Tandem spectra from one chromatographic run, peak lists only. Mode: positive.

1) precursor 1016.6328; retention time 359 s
328.1754 1, 443.2643 1, 523.8077 1, 688.4683 1, 693.4138 1, 1012.6733 1, 1013.5574 1, 1013.6840 1, 1014.6732 1, 1016.6320 100

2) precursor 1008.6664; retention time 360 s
227.1610 37, 324.2079 32, 328.1778 26, 437.2956 28, 441.2663 49, 455.3067 39, 568.3932 31, 685.4506 100, 686.4543 39, 1008.6660 85

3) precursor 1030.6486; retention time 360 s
685.4486 1, 707.4299 1, 786.4781 1, 917.5585 1, 1030.6477 100

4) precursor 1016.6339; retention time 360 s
86.0684 2, 227.1646 2, 245.1726 2, 455.2865 3, 550.3859 3, 568.3807 4, 685.4366 2, 699.4617 5, 994.6981 2, 1016.6329 100

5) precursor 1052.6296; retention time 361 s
86.0704 5, 441.2682 13, 483.3413 9, 686.4462 4, 695.4972 4, 703.4048 10, 729.4112 6, 1034.6173 5, 1035.6298 7, 1052.6301 100

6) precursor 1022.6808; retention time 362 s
227.1610 32, 229.1019 26, 324.2079 30, 342.1938 52, 455.2850 68, 568.3900 35, 699.4649 96, 700.4690 44, 909.5892 26, 1022.6797 100

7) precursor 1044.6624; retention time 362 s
356.2379 1, 459.2247 1, 685.4502 1, 687.4540 2, 689.3962 2, 703.4036 1, 1040.6385 1, 1041.6436 3, 1042.6498 1, 1044.6667 100

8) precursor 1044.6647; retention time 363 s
355.2552 1, 441.2682 1, 442.2697 1, 467.3409 1, 687.4561 1, 703.4035 1, 707.4330 1, 801.4879 1, 1042.6426 1, 1044.6644 100

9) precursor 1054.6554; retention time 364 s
328.1788 19, 352.2402 27, 370.2507 20, 441.2663 20, 459.2204 22, 483.3389 30, 703.4063 99, 704.4125 33, 1052.6301 100, 1054.6522 100

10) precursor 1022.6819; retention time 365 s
227.1600 30, 328.1774 22, 338.2237 28, 441.2660 44, 451.3127 22, 469.3237 29, 582.4105 28, 685.4501 100, 686.4544 42, 1022.6823 87

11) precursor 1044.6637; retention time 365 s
800.4808 1, 1044.6636 100

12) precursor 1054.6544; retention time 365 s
245.1187 23, 352.2429 27, 370.2510 26, 459.2216 41, 703.4076 100, 704.4117 39, 1044.6650 50, 1045.6641 35, 1052.6327 60, 1054.6501 79

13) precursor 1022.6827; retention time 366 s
227.1606 29, 328.1776 23, 338.2238 28, 441.2661 47, 451.3124 23, 469.3235 32, 582.4113 31, 685.4512 100, 686.4536 42, 1022.6826 94

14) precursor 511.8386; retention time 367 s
86.0692 100, 199.1636 80, 201.1049 52, 209.1726 43, 227.1601 87, 256.2513 37, 328.1794 52, 338.2231 58, 342.1953 41, 356.2351 36

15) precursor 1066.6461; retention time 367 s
684.4772 2, 724.4584 2, 1044.6633 5, 1045.6539 3, 1048.6405 6, 1049.6337 2, 1050.6241 2, 1062.6403 3, 1063.6414 2, 1066.6447 100

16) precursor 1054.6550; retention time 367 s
459.2249 33, 501.2917 23, 685.4539 21, 703.4062 75, 704.4083 28, 1023.6978 21, 1044.6614 100, 1045.6689 78, 1046.6670 24, 1054.6542 60

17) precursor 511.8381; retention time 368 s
86.0691 98, 199.1635 100, 201.1065 68, 209.1740 51, 227.1605 86, 328.1781 54, 338.2229 63, 342.1945 38, 356.2341 38, 441.2637 39

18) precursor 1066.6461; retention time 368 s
724.4566 2, 1030.6261 3, 1044.6554 3, 1045.6620 2, 1048.6340 8, 1049.6232 2, 1049.6632 3, 1050.6465 3, 1062.6548 2, 1066.6465 100

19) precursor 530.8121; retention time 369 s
86.0691 18, 362.1927 25, 372.7212 31, 373.2258 16, 408.7184 24, 409.2223 12, 474.2678 43, 474.7703 48, 475.2706 15, 530.8117 100

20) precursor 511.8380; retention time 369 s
86.0692 100, 102.0299 38, 199.1633 78, 201.1080 63, 209.1752 40, 227.1607 75, 256.2492 33, 328.1769 51, 338.2241 65, 441.2663 35

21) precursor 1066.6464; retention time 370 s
724.4633 2, 725.4710 2, 1044.6608 4, 1045.6582 2, 1046.6362 1, 1048.6375 6, 1049.6432 4, 1050.6476 2, 1062.6686 1, 1066.6453 100

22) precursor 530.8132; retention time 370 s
362.1963 16, 362.6910 8, 372.7246 25, 373.2262 14, 408.7182 24, 409.2181 8, 474.2716 39, 474.7682 46, 475.2724 10, 530.8116 100

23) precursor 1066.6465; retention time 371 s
724.4720 2, 729.4146 2, 968.6402 1, 1044.6731 4, 1045.6705 2, 1048.6323 9, 1049.6383 4, 1050.6469 2, 1062.7085 1, 1066.6481 100

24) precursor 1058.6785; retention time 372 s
707.4390 1, 814.4979 1, 1044.6688 1, 1058.6792 100

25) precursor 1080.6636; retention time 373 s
738.4733 3, 1058.6830 4, 1059.6893 3, 1062.6428 6, 1063.6558 4, 1076.6481 2, 1077.6316 2, 1078.2509 1, 1078.6481 1, 1080.6627 100

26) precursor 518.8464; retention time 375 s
86.0692 86, 199.1645 100, 201.1064 58, 227.1599 88, 229.1025 37, 328.1750 53, 342.1934 45, 352.2405 53, 370.2535 42, 441.2646 40

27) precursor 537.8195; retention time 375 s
262.2398 73, 263.2440 16, 264.2541 31, 265.2580 15, 362.1932 16, 379.7322 19, 415.7272 36, 481.2733 40, 481.7811 31, 537.8214 100

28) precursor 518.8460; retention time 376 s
86.0694 100, 102.0296 28, 199.1629 66, 201.1056 54, 227.1613 58, 328.1776 49, 342.1920 41, 352.2408 62, 370.2522 28, 441.2661 39

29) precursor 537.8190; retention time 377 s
256.2502 23, 262.2413 83, 264.2549 51, 282.2678 20, 311.2834 20, 379.7344 20, 415.7284 34, 481.2755 50, 481.7806 29, 537.8218 100

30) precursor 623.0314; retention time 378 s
331.9436 12, 393.9637 23, 413.9704 14, 415.9681 15, 455.9831 19, 475.9903 22, 477.9852 39, 540.0038 100, 558.0152 33, 623.0316 91

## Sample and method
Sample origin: Staphylococcus sp.
Instrument: impact HD
Material: culture extract of skin isolate
Extract: SPE HLB, 100% MeOH elution
Setting: human skin isolate
Medium: TSB
Project: Human Skin Microbiome Isolates
